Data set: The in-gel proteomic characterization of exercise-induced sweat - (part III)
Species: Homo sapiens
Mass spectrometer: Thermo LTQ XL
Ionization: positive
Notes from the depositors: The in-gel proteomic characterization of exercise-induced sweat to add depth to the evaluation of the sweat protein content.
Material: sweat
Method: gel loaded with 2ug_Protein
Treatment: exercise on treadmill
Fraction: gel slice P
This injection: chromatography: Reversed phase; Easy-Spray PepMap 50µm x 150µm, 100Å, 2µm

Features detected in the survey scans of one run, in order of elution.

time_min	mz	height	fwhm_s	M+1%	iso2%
31.68	681.324	3.2e4	45	-	-
31.68	667.571	2.3e4	22	-	-
31.68	562.467	2.0e4	37	-	-
31.68	431.084	1.1e4	125	-	-
31.68	369.121	9.4e3	69	-	-
31.68	577.124	8.4e3	155	-	-
31.79	530.316	5.0e4	37	41	-
31.79	550.307	4.8e4	38	69	-
31.79	670.324	3.2e4	29	-	-
31.79	533.657	2.3e4	22	-	-
31.79	707.316	1.7e4	29	-	-
31.79	1099.608	1.4e4	53	-	-
31.92	907.904	1.8e4	77	-	-
31.92	793.383	1.7e4	69	-	-
31.92	489.054	7.5e3	109	-	-
32.04	1093.994	4.4e4	31	-	-
32.04	688.082	2.8e4	30	59	-
32.04	904.897	2.7e4	85	-	-
32.04	685.331	2.0e4	45	-	-
32.04	687.830	1.5e4	55	-	-
32.04	792.263	1.4e4	101	-	-
32.04	964.432	8.7e3	69	-	-
32.16	926.920	4.8e4	45	-	-
32.16	763.411	1.6e4	48	-	-
32.16	1164.588	1.6e4	47	-	-
32.16	539.062	1.1e4	40	-	-
32.16	446.119	7.4e3	101	-	-
32.30	550.260	3.7e4	24	-	-
32.30	673.826	3.2e4	48	58	-
32.30	568.271	2.8e4	55	-	-
32.30	905.347	2.6e4	40	-	-
32.30	520.004	1.1e4	55	-	-
32.43	941.922	7.6e4	24	-	-
32.57	485.270	7.2e4	32	-	-
32.57	1162.564	5.3e4	32	-	-
32.57	414.233	4.2e4	32	-	-
32.57	584.338	3.6e4	32	-	-
32.70	588.291	5.1e4	32	-	-
33.03	534.039	8.0e4	26	-	-
33.03	533.789	7.7e4	20	-	-
33.03	938.934	7.7e4	34	-	-
33.03	533.539	7.1e4	34	-	-
33.03	567.103	5.2e4	50	-	-
33.09	856.402	8.1e4	15	-	-
33.09	940.901	6.1e4	22	-	-
33.09	457.265	6.1e4	26	-	-
33.09	358.160	5.1e4	42	-	-
33.09	1114.541	5.0e4	34	-	-
33.16	943.899	6.0e4	19	-	-
33.52	480.218	7.9e4	45	-	-
33.52	744.380	7.3e4	45	-	-
33.73	1088.532	6.5e4	23	-	-
33.73	1124.053	6.0e4	23	-	-
33.73	670.724	4.9e4	52	-	-
33.73	764.377	2.8e4	67	-	-
33.84	1106.464	6.0e4	37	-	-
33.84	371.100	2.2e4	363	-	-
33.93	854.892	5.0e4	51	-	-
33.93	939.365	4.7e4	18	-	-
33.93	827.373	2.8e4	32	-	-
34.14	459.336	2.7e4	36	-	-
34.14	441.269	1.3e4	36	-	-
34.25	912.462	6.5e4	52	81	-
34.25	1373.677	4.0e4	36	-	-
34.25	800.438	3.1e4	28	-	-
34.25	566.704	1.2e4	76	-	-
34.37	928.429	2.6e4	66	-	-
34.49	914.902	6.8e4	55	-	-
34.63	427.254	6.3e4	31	-	-
34.63	684.359	3.3e4	24	-	-
34.63	523.032	1.0e4	54	-	-
34.76	595.299	7.4e4	31	-	-
34.76	746.057	3.0e4	24	122	-
34.76	560.545	2.9e4	24	-	-
34.76	913.491	2.7e4	39	-	-
34.76	430.087	1.6e4	603	-	-
34.76	885.583	1.1e4	62	-	-
34.89	782.439	2.6e4	116	-	-
34.89	1116.538	2.3e4	54	-	-
35.03	835.959	5.1e4	39	64	-
35.03	900.464	2.8e4	38	-	-
35.03	558.288	1.2e4	174	-	-
35.15	519.137	9.8e3	143	-	-
35.27	977.494	4.6e4	22	-	-
35.27	768.396	3.4e4	30	-	-
35.27	761.388	3.1e4	30	-	-
35.27	947.400	2.7e4	30	-	-
35.27	356.068	2.3e4	226	-	-
35.27	605.303	2.3e4	38	-	-
35.27	862.467	9.9e3	54	-	-
35.27	361.024	8.0e3	119	-	-
35.27	416.034	6.6e3	61	-	-
35.41	772.067	4.7e4	23	-	-
35.41	676.401	4.3e4	31	-	-
35.41	848.399	3.6e4	30	-	-
35.41	990.441	3.3e4	38	-	-
35.53	919.470	5.6e4	31	95	-
35.53	1387.693	2.8e4	55	97	-
35.53	801.419	1.6e4	95	98	-
35.53	927.959	1.4e4	55	-	-
